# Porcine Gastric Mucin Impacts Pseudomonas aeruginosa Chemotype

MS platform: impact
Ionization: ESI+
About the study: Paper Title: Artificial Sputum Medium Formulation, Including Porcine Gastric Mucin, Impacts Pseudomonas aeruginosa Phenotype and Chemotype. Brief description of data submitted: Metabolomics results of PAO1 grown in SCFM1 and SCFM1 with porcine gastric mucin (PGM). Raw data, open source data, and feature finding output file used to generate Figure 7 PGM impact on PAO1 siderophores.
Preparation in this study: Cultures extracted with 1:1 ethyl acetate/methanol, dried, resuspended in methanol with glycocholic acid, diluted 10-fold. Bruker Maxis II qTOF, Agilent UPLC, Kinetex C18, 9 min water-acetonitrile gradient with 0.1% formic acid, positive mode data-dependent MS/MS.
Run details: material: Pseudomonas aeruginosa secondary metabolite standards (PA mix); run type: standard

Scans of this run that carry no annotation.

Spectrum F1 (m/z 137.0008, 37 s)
{"peakList": {"124.9682": 5, "79.0200": 100, "63.9964": 62, "61.0086": 17}}

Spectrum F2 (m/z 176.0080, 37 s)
{"peakList": {"160.9185": 3, "134.9217": 5, "124.9630": 6, "120.9430": 4, "104.9584": 6, "102.9514": 6, "101.0019": 100, "72.9903": 13, "67.9938": 11, "62.9881": 19, "58.9858": 31}}

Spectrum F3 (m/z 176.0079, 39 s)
{"peakList": {"167.9428": 3, "149.9678": 6, "138.9986": 7, "120.9587": 4, "118.9226": 6, "101.0019": 100, "86.9943": 8, "79.0208": 9, "76.9981": 10, "72.9885": 15, "59.9834": 9, "58.9878": 39}}

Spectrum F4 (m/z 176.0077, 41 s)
{"peakList": {"138.9993": 5, "134.9170": 4, "125.0739": 4, "120.9550": 3, "106.9980": 7, "101.0022": 100, "97.9933": 13, "86.0026": 6, "76.9966": 3, "72.9870": 5, "67.9928": 12, "59.9870": 4, "58.9863": 20}}

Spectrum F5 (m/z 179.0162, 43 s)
{"peakList": {"167.9401": 3, "149.9389": 5, "138.9984": 3, "135.9210": 3, "134.9182": 9, "129.9282": 3, "116.9071": 16, "115.0052": 3, "103.0000": 4, "102.0028": 6, "101.0025": 100, "97.9932": 7, "96.9735": 4, "92.9878": 6, "90.9765": 8, "86.9929": 3, "80.9796": 5, "76.9971": 3, "72.9362": 7, "68.9916": 4, "62.9883": 6, "58.9859": 15}}

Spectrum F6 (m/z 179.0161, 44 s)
{"peakList": {"149.9425": 8, "140.9420": 2, "134.9176": 22, "132.9420": 3, "124.9621": 6, "122.0971": 3, "118.9425": 3, "116.9073": 12, "106.9919": 7, "102.9543": 6, "101.0016": 100, "97.9668": 8, "88.9716": 3, "88.9121": 3, "86.9167": 5, "77.0005": 3, "67.9923": 4, "58.9866": 12}}

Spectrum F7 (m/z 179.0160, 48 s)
{"peakList": {"139.0011": 3, "134.9198": 10, "128.9387": 4, "123.0977": 2, "118.9194": 2, "116.9084": 11, "105.9806": 4, "104.1057": 3, "102.9962": 7, "101.0018": 100, "97.9679": 7, "90.9795": 5, "81.9941": 3, "76.9967": 6, "72.9900": 16, "68.9890": 4, "62.9882": 6, "58.9865": 11}}

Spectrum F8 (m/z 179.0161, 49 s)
{"peakList": {"149.9406": 11, "139.0159": 2, "134.9208": 4, "122.9494": 2, "116.9090": 8, "107.9913": 2, "103.9036": 3, "102.0042": 2, "101.0020": 100, "97.9949": 3, "97.9615": 4, "86.9929": 6, "78.9971": 3, "72.9911": 5, "72.0786": 3, "70.9556": 9, "67.9914": 12, "62.9874": 11, "58.9859": 11}}

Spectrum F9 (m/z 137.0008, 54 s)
{"peakList": {"122.9698": 5, "79.0199": 100, "63.9964": 37, "61.0107": 12}}

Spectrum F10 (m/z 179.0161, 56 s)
{"peakList": {"149.9428": 5, "134.9216": 11, "122.9720": 4, "119.0448": 3, "116.9073": 12, "106.9990": 3, "102.9971": 6, "101.0027": 100, "72.9889": 12, "67.9905": 12, "58.9859": 10}}

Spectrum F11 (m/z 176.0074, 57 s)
{"peakList": {"139.0049": 6, "136.9286": 5, "125.0000": 9, "120.9533": 3, "106.9900": 10, "102.9270": 8, "101.0026": 100, "80.9748": 6, "68.9980": 7, "67.9916": 25, "62.9904": 6, "58.9863": 7}}

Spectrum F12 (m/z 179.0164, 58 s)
{"peakList": {"149.9477": 6, "134.9188": 12, "124.9631": 6, "116.9073": 8, "104.0030": 3, "102.0089": 3, "101.0024": 100, "99.9827": 3, "98.9915": 3, "97.9667": 3, "86.9916": 7, "76.9951": 6, "72.9888": 13, "62.9882": 5, "58.9869": 14}}

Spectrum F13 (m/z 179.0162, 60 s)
{"peakList": {"150.9476": 2, "144.9090": 3, "132.9223": 2, "116.9073": 6, "102.9991": 7, "101.0020": 100, "97.9670": 5, "72.9907": 5, "67.9920": 11, "58.9861": 9}}

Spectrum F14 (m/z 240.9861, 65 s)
{"peakList": {"219.1175": 5, "213.9569": 7, "196.9376": 22, "178.9460": 14, "175.9464": 8, "169.0261": 12, "166.9942": 19, "166.0104": 26, "162.9729": 100, "160.0212": 6, "144.9873": 9, "141.9577": 12, "134.9536": 15, "129.0253": 6, "121.0675": 60, "116.9683": 7, "114.9841": 12, "98.9948": 9, "84.9586": 12, "81.0701": 6, "65.0027": 6}}

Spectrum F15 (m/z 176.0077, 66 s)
{"peakList": {"153.9582": 2, "149.9422": 4, "146.0071": 7, "138.9955": 3, "137.0016": 16, "134.9174": 4, "132.9509": 2, "121.0686": 6, "116.0033": 6, "110.0080": 5, "106.9987": 27, "102.9523": 12, "102.0041": 6, "101.0023": 100, "97.9937": 40, "82.9715": 3, "72.9903": 4, "58.9865": 10}}

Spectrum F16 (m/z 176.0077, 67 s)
{"peakList": {"151.9781": 2, "140.0164": 2, "136.9993": 8, "134.9191": 3, "125.9822": 2, "121.0684": 5, "116.9769": 2, "116.0040": 8, "108.9925": 3, "106.9982": 9, "102.9974": 4, "101.0020": 100, "97.9937": 27, "72.9891": 8, "58.9855": 6}}

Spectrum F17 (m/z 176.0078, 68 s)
{"peakList": {"146.0050": 3, "137.0011": 10, "134.9586": 5, "124.9859": 2, "121.0700": 4, "116.0036": 2, "114.9815": 2, "106.9996": 16, "102.9538": 2, "101.0019": 100, "97.9935": 33, "80.9808": 2, "62.9902": 6}}

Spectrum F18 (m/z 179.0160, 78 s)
{"peakList": {"150.9572": 5, "139.0003": 5, "134.9178": 11, "128.9378": 7, "116.9667": 4, "106.9991": 4, "106.0484": 4, "101.0025": 100, "97.9677": 10, "84.9582": 8, "72.9352": 5, "58.9885": 7}}

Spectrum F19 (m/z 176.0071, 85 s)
{"peakList": {"154.9247": 4, "150.9529": 4, "140.9569": 4, "134.9206": 5, "116.9083": 14, "101.0019": 100, "97.9934": 5, "72.9885": 8, "58.9874": 12}}

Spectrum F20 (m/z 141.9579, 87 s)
{"peakList": {"134.9163": 6, "114.9816": 3, "101.0015": 3, "99.9887": 4, "97.9903": 8, "84.9582": 4, "81.0167": 10, "79.0199": 100, "72.9928": 4, "70.9561": 4, "67.9903": 3, "63.9967": 8, "61.0083": 11}}

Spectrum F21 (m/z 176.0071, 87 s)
{"peakList": {"156.1341": 2, "149.9435": 5, "146.0074": 3, "144.9146": 2, "136.9985": 12, "134.9174": 8, "118.9226": 2, "116.9077": 4, "110.0112": 2, "106.9999": 13, "102.0005": 5, "101.0019": 100, "98.9919": 7, "97.9942": 15, "80.9807": 2, "58.9871": 7}}

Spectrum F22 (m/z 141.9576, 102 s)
{"peakList": {"140.0674": 7, "138.0915": 5, "102.9924": 6, "99.0794": 6, "97.9961": 15, "81.0171": 19, "79.0197": 100, "65.9927": 5, "63.9962": 18}}

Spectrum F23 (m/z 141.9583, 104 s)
{"peakList": {"135.9201": 5, "134.9177": 9, "122.0964": 4, "117.9088": 2, "116.9094": 4, "107.0004": 8, "98.9680": 4, "97.9933": 9, "84.9559": 5, "81.0152": 10, "79.0201": 100, "66.9834": 4, "61.0091": 9}}

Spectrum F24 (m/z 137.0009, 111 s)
{"peakList": {"133.9096": 3, "108.0649": 2, "102.9288": 6, "96.9923": 4, "81.0159": 10, "79.0195": 100, "67.9948": 3, "63.9959": 19}}

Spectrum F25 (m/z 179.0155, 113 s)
{"peakList": {"165.9474": 4, "132.9022": 6, "117.0585": 5, "107.0023": 7, "102.9985": 5, "102.9489": 5, "101.0022": 100, "97.9680": 18, "84.9582": 11, "58.9868": 7}}

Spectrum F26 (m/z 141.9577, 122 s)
{"peakList": {"134.9169": 9, "113.0052": 4, "98.0946": 7, "96.0768": 5, "81.0151": 27, "80.0251": 6, "79.0203": 100, "63.9962": 9, "62.0166": 8, "60.0459": 8}}

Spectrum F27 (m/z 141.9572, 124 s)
{"peakList": {"138.9993": 3, "134.9170": 5, "129.9675": 4, "123.9882": 5, "118.0214": 3, "116.0053": 5, "113.9390": 3, "105.9821": 4, "101.0011": 16, "98.9924": 8, "97.9922": 8, "84.9589": 9, "82.9434": 5, "81.0160": 21, "79.0204": 100, "68.9630": 5, "63.9963": 14, "58.9845": 6}}

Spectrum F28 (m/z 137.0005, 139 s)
{"peakList": {"121.0863": 7, "81.0149": 5, "79.0197": 100, "63.9964": 29, "60.0426": 5}}

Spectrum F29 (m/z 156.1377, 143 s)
{"peakList": {"84.0812": 2, "79.0201": 100, "63.9967": 29, "61.0099": 15}}

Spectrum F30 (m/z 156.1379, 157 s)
{"peakList": {"108.0767": 3, "98.9977": 4, "93.0550": 3, "79.0199": 100, "63.9962": 30, "61.0097": 12}}

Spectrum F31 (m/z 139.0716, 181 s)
{"peakList": {"101.0004": 4, "97.9939": 6, "81.0153": 11, "79.0201": 100, "63.9972": 12, "61.0366": 3}}

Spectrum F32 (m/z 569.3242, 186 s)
{"peakList": {"567.7182": 5, "541.2642": 7, "487.9374": 5, "471.2462": 5, "468.2525": 12, "454.2837": 4, "432.8898": 8, "429.0860": 5, "428.6817": 5, "412.9910": 5, "392.3711": 6, "356.7807": 5, "339.2018": 14, "330.1606": 4, "310.9795": 6, "304.1582": 5, "265.2539": 4, "243.1450": 6, "232.0991": 21, "231.0956": 100, "215.1393": 4, "70.0623": 13}}

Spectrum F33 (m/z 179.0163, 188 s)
{"peakList": {"176.1440": 4, "141.9623": 8, "134.9545": 10, "126.9865": 3, "122.0118": 5, "106.9983": 8, "105.9774": 5, "101.0014": 100, "97.9671": 11}}

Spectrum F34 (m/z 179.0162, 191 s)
{"peakList": {"145.9914": 5, "144.9880": 7, "141.9601": 8, "136.9975": 8, "119.0291": 4, "113.9861": 6, "106.9958": 13, "101.0024": 100, "98.9824": 4, "97.9673": 26}}

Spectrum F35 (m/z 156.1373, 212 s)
{"peakList": {"142.1235": 4, "93.0471": 3, "81.0158": 11, "79.0201": 100, "63.9960": 51}}

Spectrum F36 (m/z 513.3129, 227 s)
{"peakList": {"377.1637": 5, "372.9292": 4, "372.1905": 4, "358.9508": 6, "356.9495": 5, "350.9226": 5, "339.2000": 5, "321.8212": 6, "320.9495": 4, "319.1873": 8, "311.9684": 4, "295.1931": 14, "269.1577": 10, "268.1506": 100, "257.8883": 4, "241.0481": 6, "188.9197": 5, "179.1063": 5, "136.9724": 6, "80.9467": 5}}

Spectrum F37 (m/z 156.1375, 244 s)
{"peakList": {"135.9814": 4, "108.0863": 5, "81.0172": 7, "79.0196": 100, "72.9380": 8, "63.9974": 54, "61.0095": 11}}

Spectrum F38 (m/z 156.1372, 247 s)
{"peakList": {"149.0003": 3, "98.9979": 4, "94.0629": 4, "81.0160": 12, "79.0199": 100, "67.9911": 5, "63.9970": 35, "58.9867": 4}}

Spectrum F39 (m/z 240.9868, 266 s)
{"peakList": {"226.2155": 32, "225.1962": 6, "213.1021": 7, "196.0856": 7, "184.1962": 6, "183.0931": 7, "181.1554": 7, "180.9789": 10, "176.0101": 6, "171.0128": 8, "166.9904": 10, "163.9769": 12, "162.9729": 100, "160.9482": 6, "160.1336": 6, "143.9932": 8, "142.1236": 10, "134.0643": 7, "125.1336": 5, "122.0590": 5, "115.9804": 12, "84.9592": 19}}

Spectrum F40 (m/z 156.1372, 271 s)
{"peakList": {"136.0786": 2, "94.0630": 2, "84.0799": 2, "80.0226": 3, "79.0201": 100, "63.9963": 48, "61.0101": 12}}

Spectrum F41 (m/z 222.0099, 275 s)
{"peakList": {"207.0549": 31, "179.0602": 100, "162.9695": 2, "153.0445": 11, "152.0467": 11, "84.9573": 5}}

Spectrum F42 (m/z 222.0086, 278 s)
{"peakList": {"207.0542": 27, "180.0629": 21, "179.0601": 100, "153.0439": 18, "130.0372": 6, "128.0491": 4, "84.9583": 4}}

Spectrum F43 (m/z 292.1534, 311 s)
{"peakList": {"242.2469": 11, "218.9773": 7, "172.9507": 7, "156.9325": 6, "154.9414": 30, "152.9453": 100, "148.0378": 14, "136.9746": 5, "129.0717": 10, "121.0454": 7, "120.0435": 11, "115.9998": 8, "109.1001": 5, "76.9282": 12}}

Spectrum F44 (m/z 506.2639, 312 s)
{"peakList": {"506.2616": 4, "504.2459": 4, "405.2135": 4, "379.2375": 11, "353.1317": 5, "352.1291": 24, "253.0869": 3, "252.0840": 19, "251.0813": 100}}

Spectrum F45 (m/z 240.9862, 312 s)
{"peakList": {"172.0750": 36, "160.0710": 13, "159.0675": 100, "145.0507": 4, "130.0633": 3, "120.0447": 2}}

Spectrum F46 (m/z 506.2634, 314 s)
{"peakList": {"506.2634": 7, "504.2491": 3, "405.2184": 5, "380.2424": 6, "379.2372": 8, "353.1345": 6, "352.1291": 27, "253.0864": 2, "252.0838": 25, "251.0813": 100}}

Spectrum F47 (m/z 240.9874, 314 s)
{"peakList": {"186.0855": 2, "172.0743": 28, "159.0676": 100, "158.0600": 6, "130.0637": 3, "84.9589": 2}}

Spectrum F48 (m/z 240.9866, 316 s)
{"peakList": {"172.0760": 28, "159.0672": 100, "158.0589": 4, "130.0642": 6, "84.9585": 7}}

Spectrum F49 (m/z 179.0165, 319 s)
{"peakList": {"151.0765": 4, "143.0389": 4, "133.0654": 4, "132.0017": 3, "121.0678": 6, "116.9667": 4, "116.0036": 4, "105.0281": 7, "104.1104": 4, "102.9964": 6, "101.0015": 100, "97.9950": 11}}

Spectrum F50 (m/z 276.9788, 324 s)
{"peakList": {"276.9785": 100, "274.9810": 99, "273.1692": 8, "248.9792": 4, "216.9809": 2, "201.2421": 2, "196.0648": 3, "191.9526": 3, "179.9584": 2, "162.9725": 13, "154.9400": 4, "143.9984": 4, "136.9723": 4, "113.0978": 2}}

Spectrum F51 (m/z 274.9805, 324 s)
{"peakList": {"274.9789": 85, "273.1645": 6, "258.9684": 12, "248.9846": 20, "246.9829": 31, "196.0620": 17, "195.0546": 21, "178.0512": 13, "168.0677": 100, "167.0586": 30, "154.9403": 6, "152.9444": 13, "141.0522": 8, "139.9158": 3, "134.9180": 6, "123.0417": 4, "121.0993": 4, "117.0707": 4, "109.0657": 4, "84.0423": 4, "77.0392": 4, "74.9288": 7}}

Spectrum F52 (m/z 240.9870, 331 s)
{"peakList": {"193.0783": 9, "181.1029": 6, "172.0739": 16, "160.0708": 6, "159.0660": 100, "145.0531": 6, "141.0091": 14, "123.0435": 6, "101.9280": 6, "84.9586": 31}}

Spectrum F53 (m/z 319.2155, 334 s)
{"peakList": {"319.2162": 100, "289.2528": 2, "263.0560": 2, "247.1208": 9, "234.1142": 35, "232.0804": 2, "221.1868": 2, "197.0396": 2, "179.9604": 4, "165.9712": 3, "162.9734": 41, "140.9959": 2, "134.9553": 3, "119.0874": 2, "110.0279": 2, "84.9579": 10}}

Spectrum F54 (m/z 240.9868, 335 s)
{"peakList": {"226.1756": 4, "209.1297": 5, "198.9487": 5, "184.1297": 6, "178.9421": 9, "173.1318": 6, "166.9936": 6, "164.0532": 7, "162.9730": 100, "160.1317": 15, "151.1139": 7, "147.0279": 7, "143.9981": 9, "143.0014": 6, "142.1219": 5, "137.9528": 7, "132.9384": 6, "123.0053": 6, "116.0358": 6, "111.1154": 6, "97.9902": 5, "84.9588": 19}}

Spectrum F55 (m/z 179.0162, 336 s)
{"peakList": {"175.1167": 9, "151.0074": 6, "141.9623": 6, "139.1000": 8, "106.9967": 12, "105.0337": 16, "101.0023": 100, "97.9687": 12}}

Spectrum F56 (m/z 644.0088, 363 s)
{"peakList": {"582.9911": 8, "519.4049": 6, "509.0949": 8, "503.2446": 12, "499.3010": 25, "482.7355": 6, "475.2120": 26, "463.3741": 6, "429.1036": 6, "395.3576": 8, "353.2298": 100, "351.1644": 7, "333.1167": 20, "320.1833": 19, "315.1027": 62, "313.2375": 7, "257.1079": 9, "211.1309": 13, "154.0557": 9, "147.0678": 8, "129.0533": 19, "111.0426": 12}}

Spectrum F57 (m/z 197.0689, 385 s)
{"peakList": {"197.0702": 44, "169.0748": 100, "141.9809": 6, "122.9824": 9, "107.0469": 17, "88.9686": 5, "74.9305": 10}}

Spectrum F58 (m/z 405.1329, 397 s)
{"peakList": {"402.2898": 6, "401.2839": 12, "387.1207": 9, "358.1281": 5, "328.0112": 39, "321.2142": 4, "319.1893": 4, "307.1357": 5, "283.2626": 46, "254.9945": 5, "253.9953": 4, "238.8901": 4, "219.0002": 4, "209.0710": 100, "204.9213": 4, "197.0698": 50, "184.0316": 5, "158.0263": 4, "152.0536": 4, "139.0773": 5, "101.0021": 4, "80.9468": 4}}

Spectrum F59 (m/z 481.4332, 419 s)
{"peakList": {"481.4357": 71, "479.0915": 23, "424.2963": 7, "408.4026": 43, "407.3998": 100, "375.9703": 6, "363.0672": 7, "357.1467": 8, "326.0205": 6, "323.2324": 12, "308.2879": 19, "296.2936": 12, "280.2633": 23, "261.0868": 6, "217.0854": 8, "186.0511": 7, "182.1896": 13, "171.1943": 7, "154.1599": 23, "142.9788": 7, "107.9670": 7, "80.9470": 7}}

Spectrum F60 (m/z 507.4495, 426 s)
{"peakList": {"507.4507": 99, "434.4174": 44, "433.4138": 100, "415.8242": 4, "406.2260": 18, "392.2025": 5, "372.9937": 4, "365.1759": 5, "334.3071": 6, "323.3086": 4, "320.7999": 4, "313.2071": 7, "307.2840": 4, "306.2794": 41, "261.0430": 6, "251.0796": 6, "207.0205": 6, "199.2176": 17, "182.1902": 24, "147.1138": 4, "116.1087": 4, "106.9208": 4}}

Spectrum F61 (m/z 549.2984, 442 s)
{"peakList": {"505.3513": 6, "485.7738": 5, "475.9937": 6, "461.2350": 7, "419.2562": 5, "405.2601": 6, "395.9123": 5, "393.1387": 5, "379.1691": 100, "335.1766": 6, "318.8265": 6, "310.1777": 6, "286.0097": 4, "259.1671": 5, "247.2072": 6, "233.1133": 11, "230.8587": 7, "209.1116": 5, "175.0365": 5, "149.0229": 7, "116.9921": 7, "104.9926": 5}}

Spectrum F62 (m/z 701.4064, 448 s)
{"peakList": {"701.4077": 100, "643.9992": 3, "616.9868": 1, "555.3486": 14, "531.2700": 2, "504.2473": 6, "503.2440": 12, "409.2914": 32, "399.1968": 2, "390.8076": 1, "385.2177": 3, "357.1924": 3, "333.1182": 4, "315.1035": 26, "275.1123": 1, "254.0684": 1, "239.1626": 2, "211.1305": 3, "184.0721": 29, "169.0463": 3, "153.1250": 2, "105.0726": 3}}

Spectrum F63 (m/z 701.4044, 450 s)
{"peakList": {"701.4051": 99, "644.0076": 6, "630.1821": 3, "583.2614": 3, "555.3527": 12, "532.2741": 3, "518.9319": 3, "503.2477": 17, "476.7774": 3, "427.2231": 3, "413.2184": 3, "409.2895": 37, "355.7819": 3, "333.1163": 4, "315.1016": 30, "279.8481": 3, "240.1618": 3, "184.0732": 100, "136.9738": 7, "128.1132": 4, "105.0700": 4, "67.0518": 3}}
